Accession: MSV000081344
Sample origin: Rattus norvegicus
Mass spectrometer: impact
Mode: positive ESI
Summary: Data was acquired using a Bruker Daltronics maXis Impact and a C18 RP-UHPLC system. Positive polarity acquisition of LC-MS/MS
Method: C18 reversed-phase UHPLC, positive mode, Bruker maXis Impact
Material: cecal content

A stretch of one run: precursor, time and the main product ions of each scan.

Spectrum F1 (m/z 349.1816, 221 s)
• 70.0658; 9
• 84.0803; 8
• 110.0698; 12
• 114.0672; 8
• 129.1037; 9
• 130.0862; 8
• 138.0661; 8
• 152.0782; 6
• 173.1292; 8
• 188.0718; 10
• 194.0909; 7
• 206.0916; 6
• 211.0874; 11
• 220.0987; 6
• 230.0826; 6
• 231.1135; 15
• 234.0910; 6
• 249.1235; 13
• 250.1559; 6
• 251.1448; 9
• 263.1383; 6
• 283.1084; 7
• 301.1190; 10
• 311.1069; 8
• 329.1153; 15
• 331.1311; 10
• 347.1606; 8
• 349.1807; 100

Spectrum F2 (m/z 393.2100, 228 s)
• 70.0652; 6
• 84.0784; 5
• 86.0960; 6
• 100.0843; 5
• 107.0504; 6
• 110.0685; 8
• 120.0819; 10
• 129.1032; 9
• 130.0885; 5
• 136.0769; 10
• 150.0904; 4
• 151.0388; 6
• 156.0775; 4
• 166.0910; 5
• 182.0803; 5
• 183.1150; 5
• 203.0933; 5
• 212.0986; 5
• 240.0889; 5
• 251.1416; 4
• 291.1761; 4
• 391.1905; 7
• 393.2101; 100

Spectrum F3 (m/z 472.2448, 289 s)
• 95.0848; 1
• 120.0807; 2
• 124.0758; 3
• 133.1010; 1
• 156.0803; 1
• 159.1160; 1
• 166.0851; 1
• 168.0648; 8
• 169.0654; 1
• 171.1108; 1
• 179.0937; 1
• 180.1024; 100
• 181.1058; 11
• 187.1438; 1
• 303.1711; 18
• 304.1732; 3
• 347.1604; 20
• 348.1660; 5
• 349.1664; 1
• 369.2028; 1
• 470.3137; 1

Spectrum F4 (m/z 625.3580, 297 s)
• 180.1027; 1
• 331.9518; 1
• 351.9600; 1
• 393.9713; 3
• 413.9771; 2
• 415.9728; 2
• 455.9878; 2
• 457.9830; 1
• 468.2496; 4
• 475.9944; 3
• 477.9896; 4
• 540.0068; 12
• 541.0092; 2
• 558.0156; 4
• 593.3336; 3
• 594.3352; 1
• 622.0290; 100
• 623.0323; 24

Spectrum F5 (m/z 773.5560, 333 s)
• 135.1178; 2
• 147.1153; 2
• 149.1328; 1
• 159.1178; 2
• 161.1335; 6
• 173.1317; 1
• 175.1491; 5
• 193.1223; 8
• 194.1272; 1
• 233.1544; 2
• 247.1696; 4
• 255.2117; 16
• 256.2148; 4
• 273.2232; 1
• 283.2420; 2
• 311.2388; 6
• 312.2426; 2
• 329.2488; 100
• 330.2513; 24
• 331.2531; 4
• 337.2516; 3
• 347.2589; 11
• 348.2621; 3
• 353.2482; 2
• 355.2644; 24
• 356.2672; 6
• 373.2739; 15
• 374.2788; 4

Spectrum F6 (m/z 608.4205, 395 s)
• 135.1173; 3
• 147.1164; 3
• 149.1332; 3
• 175.1488; 4
• 195.1383; 3
• 215.1810; 4
• 221.1522; 4
• 247.1702; 4
• 275.2033; 4
• 339.2668; 4
• 357.2798; 100
• 358.2836; 26
• 359.2890; 7
• 394.2629; 3
• 402.2638; 3
• 413.2377; 3
• 429.2351; 3
• 431.2499; 16
• 432.2532; 4
• 447.2421; 14
• 448.2477; 4
• 449.2121; 4
• 449.2589; 42
• 450.2596; 11
• 451.2509; 2
• 465.2527; 3
• 467.2674; 20
• 468.2715; 7

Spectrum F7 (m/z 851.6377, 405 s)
• 135.1178; 3
• 149.1322; 3
• 177.1649; 8
• 187.1484; 3
• 189.1650; 4
• 195.1404; 3
• 203.1792; 5
• 215.1809; 3
• 221.1551; 3
• 233.1529; 4
• 243.2103; 3
• 247.1704; 6
• 265.1833; 3
• 339.2685; 8
• 357.2803; 100
• 358.2842; 26
• 359.2864; 4
• 375.2877; 3
• 395.3312; 5
• 413.3411; 3
• 415.2823; 3
• 423.3281; 9
• 424.3291; 4
• 441.3364; 22
• 442.3398; 8
• 457.2935; 13
• 458.2972; 3
• 459.3466; 9

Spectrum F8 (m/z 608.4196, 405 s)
• 135.1170; 5
• 149.1317; 3
• 161.1334; 4
• 181.1214; 4
• 215.1799; 7
• 229.1917; 3
• 243.2135; 5
• 247.1700; 7
• 261.1865; 4
• 275.2039; 4
• 321.2663; 4
• 339.2673; 7
• 357.2812; 100
• 358.2819; 22
• 359.2878; 5
• 402.2665; 3
• 403.2691; 6
• 412.2723; 4
• 412.7799; 3
• 413.2346; 5
• 431.2521; 18
• 432.2500; 8
• 447.2397; 5
• 449.2593; 53
• 450.2631; 14
• 451.2569; 3
• 467.2678; 27
• 468.2721; 9

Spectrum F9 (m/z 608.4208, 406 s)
• 140.0691; 6
• 161.1336; 4
• 175.1514; 4
• 187.1513; 4
• 201.1687; 7
• 215.1813; 4
• 247.1636; 4
• 339.2682; 6
• 340.2727; 5
• 357.2292; 6
• 357.2809; 100
• 358.2838; 23
• 403.2653; 5
• 413.2386; 4
• 431.2481; 16
• 432.2548; 6
• 447.2444; 6
• 449.2572; 43
• 450.2616; 10
• 467.2689; 29
• 589.3561; 4

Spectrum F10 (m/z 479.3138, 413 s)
• 121.1002; 6
• 149.0938; 4
• 184.0737; 7
• 337.2773; 3
• 431.2496; 3
• 449.2588; 4
• 479.3139; 100

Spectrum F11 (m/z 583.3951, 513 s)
• 89.0604; 5
• 117.0918; 6
• 133.0858; 6
• 255.1586; 4
• 495.3168; 4
• 583.3934; 100

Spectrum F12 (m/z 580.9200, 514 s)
• 117.0948; 100

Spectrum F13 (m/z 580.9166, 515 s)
• 99.0813; 56
• 117.0906; 100
• 233.1765; 57
• 309.2799; 49

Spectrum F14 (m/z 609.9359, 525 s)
• 117.0892; 100
• 175.1321; 76
• 233.1772; 77

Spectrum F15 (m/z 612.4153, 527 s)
• 233.1745; 4
• 612.4147; 100

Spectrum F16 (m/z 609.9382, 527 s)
• 117.0912; 80
• 175.1343; 100

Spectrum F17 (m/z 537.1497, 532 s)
• 73.0468; 8
• 223.0650; 12
• 224.0668; 6
• 225.0425; 6
• 227.0428; 6
• 282.2782; 9
• 285.0099; 14
• 286.0096; 6
• 299.0433; 6
• 299.3096; 5
• 355.0727; 20
• 356.0723; 12
• 507.2744; 9
• 509.2794; 5
• 534.2578; 6
• 535.2064; 5
• 535.2723; 100

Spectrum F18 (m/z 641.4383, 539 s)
• 157.1046; 7
• 186.1218; 4
• 641.4388; 100

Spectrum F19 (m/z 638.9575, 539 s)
• 117.0909; 87
• 175.1359; 100
• 291.2188; 54

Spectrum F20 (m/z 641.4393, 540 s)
• 117.0913; 7
• 175.1347; 4
• 389.2518; 4
• 641.4379; 100

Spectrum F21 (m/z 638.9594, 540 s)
• 117.0910; 100
• 389.2557; 34

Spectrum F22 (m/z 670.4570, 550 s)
• 117.0909; 10
• 313.1985; 3
• 670.4564; 100

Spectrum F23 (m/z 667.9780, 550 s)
• 117.0911; 100
• 175.1333; 98
• 186.1269; 58
• 215.1449; 57
• 233.1733; 54
• 389.2534; 69

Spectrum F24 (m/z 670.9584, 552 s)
• 117.0902; 6
• 175.1320; 4
• 233.1742; 4
• 313.2022; 5
• 669.4398; 8
• 670.9594; 100

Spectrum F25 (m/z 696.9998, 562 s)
• 117.0931; 91
• 118.0947; 28
• 175.1339; 100
• 186.1229; 39
• 233.1745; 33
• 255.1546; 18
• 311.2950; 24
• 429.2841; 23

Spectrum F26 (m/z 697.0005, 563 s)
• 117.0910; 100
• 175.1349; 96
• 176.1392; 21
• 215.1465; 26
• 233.1733; 49
• 389.2483; 27
• 693.4617; 39
• 694.4598; 33

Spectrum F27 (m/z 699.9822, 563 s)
• 117.0910; 11
• 175.1362; 17
• 186.1248; 5
• 291.2192; 4
• 447.2928; 5
• 633.1625; 4
• 698.4717; 9
• 699.9800; 100

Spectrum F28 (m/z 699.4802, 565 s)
• 117.0924; 7
• 175.1339; 5
• 186.1269; 7
• 311.2921; 6
• 355.0620; 4
• 505.3378; 4
• 699.4767; 100

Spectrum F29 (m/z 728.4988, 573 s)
• 117.0914; 13
• 175.1321; 5
• 186.1220; 4
• 233.1748; 4
• 313.2025; 4
• 545.3622; 3
• 728.4980; 100

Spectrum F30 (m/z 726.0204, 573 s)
• 117.0921; 98
• 175.1325; 100
• 233.1734; 42
• 389.2528; 36

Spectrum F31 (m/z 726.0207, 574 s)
• 81.0312; 13
• 99.0794; 14
• 115.0790; 14
• 117.0914; 70
• 175.1339; 100
• 176.1323; 12
• 186.1263; 13
• 233.1744; 18
• 291.2219; 19
• 505.3397; 15

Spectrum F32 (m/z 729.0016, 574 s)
• 117.0928; 9
• 175.1337; 12
• 186.1247; 3
• 233.1746; 8
• 447.2950; 3
• 563.3831; 3
• 727.4910; 5
• 729.0036; 100

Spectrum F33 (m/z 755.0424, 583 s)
• 117.0901; 100
• 175.1329; 91
• 186.1257; 75
• 233.1765; 43
• 371.2446; 30

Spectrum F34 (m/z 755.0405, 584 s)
• 81.0311; 26
• 117.0903; 100
• 175.1342; 85
• 186.1243; 33
• 215.1437; 42
• 233.1758; 96
• 563.3697; 23
• 751.4925; 22

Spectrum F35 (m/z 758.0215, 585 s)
• 99.0810; 3
• 117.0910; 19
• 118.0975; 2
• 175.1322; 8
• 184.0720; 3
• 186.1255; 5
• 215.1473; 3
• 233.1756; 5
• 291.2148; 2
• 389.2548; 3
• 429.2837; 2
• 447.2910; 3
• 505.3365; 2
• 756.5118; 3
• 758.0230; 100

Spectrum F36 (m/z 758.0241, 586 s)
• 81.0304; 2
• 117.0910; 11
• 175.1333; 13
• 184.0700; 2
• 186.1235; 6
• 233.1735; 4
• 331.2089; 2
• 505.3355; 2
• 679.4620; 3
• 756.5071; 6
• 758.0232; 100

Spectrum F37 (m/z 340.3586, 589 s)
• 88.0760; 14
• 340.3586; 100

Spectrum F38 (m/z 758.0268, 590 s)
• 87.0448; 4
• 117.0933; 13
• 175.1334; 9
• 186.1260; 8
• 389.2499; 7
• 563.3778; 3
• 621.4202; 4
• 737.5093; 5
• 756.5106; 27
• 758.0259; 100

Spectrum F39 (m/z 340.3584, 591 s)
• 88.0754; 13
• 340.3595; 100

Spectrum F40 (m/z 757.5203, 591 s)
• 117.0924; 7
• 157.1027; 7
• 175.1330; 8
• 184.0745; 4
• 186.1259; 3
• 233.1719; 4
• 291.2144; 4
• 313.2031; 4
• 352.8039; 4
• 389.2669; 3
• 447.2936; 4
• 563.3826; 3
• 621.4210; 5
• 737.5172; 3
• 757.5217; 100

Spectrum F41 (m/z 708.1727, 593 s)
• 167.0508; 10
• 223.0651; 19
• 224.0575; 12
• 225.0624; 24
• 282.0573; 9
• 283.0534; 14
• 285.0125; 13
• 287.0056; 20
• 299.0638; 22
• 300.0643; 27
• 301.0616; 30
• 355.0680; 28
• 356.0708; 36
• 357.0682; 59
• 358.0672; 40
• 359.0704; 14
• 360.0315; 17
• 361.0306; 19
• 362.0243; 11
• 372.1057; 16
• 373.1039; 16
• 374.1004; 15
• 375.0986; 10
• 430.0860; 10
• 432.0869; 19
• 447.1150; 10
• 706.4794; 22
• 708.1711; 100

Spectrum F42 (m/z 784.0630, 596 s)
• 117.0908; 100
• 175.1335; 70
• 176.1357; 16
• 184.0761; 17
• 186.1262; 32
• 233.1770; 38
• 291.2167; 16
• 429.2884; 20
• 447.2956; 18
• 505.3398; 14

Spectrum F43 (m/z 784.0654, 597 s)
• 99.0812; 17
• 115.0752; 20
• 117.0911; 100
• 118.0940; 11
• 140.0683; 13
• 157.1039; 17
• 175.1342; 91
• 186.1252; 21
• 233.1766; 47
• 291.2123; 16
• 314.2051; 11
• 389.2528; 18
• 447.2923; 12
• 505.3359; 22
• 563.3793; 16
• 621.4213; 11
• 679.4641; 26
• 680.4730; 13
• 780.8438; 10

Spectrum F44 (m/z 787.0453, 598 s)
• 81.0317; 2
• 117.0910; 14
• 157.1041; 5
• 175.1345; 7
• 186.1237; 7
• 215.1437; 2
• 233.1787; 6
• 284.8198; 4
• 313.2008; 3
• 331.2133; 3
• 389.2487; 6
• 447.2968; 4
• 505.3461; 3
• 563.3708; 3
• 679.4603; 3
• 737.4935; 2
• 783.5402; 2
• 783.8706; 6
• 784.2119; 4
• 784.4982; 3
• 784.5447; 3
• 785.5341; 12
• 787.0450; 100

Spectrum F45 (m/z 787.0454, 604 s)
• 99.0821; 7
• 117.0914; 17
• 175.1363; 17
• 186.1238; 9
• 215.1479; 5
• 233.1746; 14
• 284.8198; 5
• 291.2177; 4
• 331.2194; 4
• 389.2568; 5
• 447.2909; 5
• 505.3377; 7
• 563.3806; 5
• 564.3805; 6
• 621.4150; 6
• 738.5069; 5
• 783.5436; 13
• 783.8768; 9
• 784.2136; 8
• 784.5564; 8
• 785.0436; 4
• 785.5269; 18
• 787.0444; 100

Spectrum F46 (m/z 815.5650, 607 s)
• 115.0771; 3
• 117.0914; 17
• 118.0973; 4
• 175.1328; 9
• 186.1270; 8
• 215.1450; 4
• 233.1759; 7
• 291.2155; 3
• 313.2070; 3
• 389.2521; 3
• 447.2947; 5
• 563.3769; 3
• 737.5027; 3
• 795.5455; 4
• 815.5629; 100

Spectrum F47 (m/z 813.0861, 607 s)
• 80.9493; 19
• 99.0816; 24
• 115.0754; 19
• 117.0909; 100
• 175.1345; 69
• 186.1239; 38
• 233.1751; 38
• 264.1839; 16
• 447.2942; 25
• 506.3412; 15
• 563.3790; 22

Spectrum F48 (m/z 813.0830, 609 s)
• 87.0428; 15
• 117.0907; 88
• 157.1028; 11
• 157.1237; 14
• 175.1335; 100
• 176.1358; 18
• 186.1253; 24
• 233.1787; 31
• 284.8114; 12
• 291.2198; 23
• 313.1961; 15
• 331.2066; 12
• 389.2556; 27
• 447.2870; 21
• 621.4151; 15
• 679.4609; 13

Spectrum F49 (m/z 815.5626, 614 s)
• 81.0312; 2
• 99.0776; 2
• 115.0760; 3
• 117.0915; 13
• 157.1044; 3
• 157.1259; 2
• 175.1343; 7
• 186.1239; 5
• 215.1483; 3
• 233.1764; 6
• 255.1533; 2
• 313.1956; 3
• 371.2384; 2
• 389.2477; 5
• 429.2805; 3
• 447.2895; 5
• 448.3010; 2
• 505.3351; 5
• 561.3619; 2
• 563.3781; 5
• 621.4143; 4
• 679.4650; 2
• 737.4993; 4
• 738.5035; 3
• 795.5330; 3
• 813.0975; 2
• 815.5626; 100

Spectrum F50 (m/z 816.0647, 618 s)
• 117.0907; 15
• 157.0986; 4
• 175.1338; 10
• 186.1240; 8
• 233.1727; 4
• 244.1676; 4
• 389.2514; 11
• 505.3337; 8
• 563.3750; 5
• 621.4158; 6
• 679.4587; 7
• 737.5067; 6
• 738.5134; 4
• 795.5411; 6
• 814.5579; 9
• 816.0624; 100

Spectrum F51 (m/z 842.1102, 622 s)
• 59.0508; 12
• 117.0910; 95
• 157.1078; 14
• 175.1348; 100
• 186.1234; 43
• 215.1470; 39
• 233.1766; 39
• 291.2200; 31
• 313.2015; 19
• 389.2479; 19
• 447.3010; 16
• 561.3651; 15
• 621.4272; 22
• 679.4554; 17
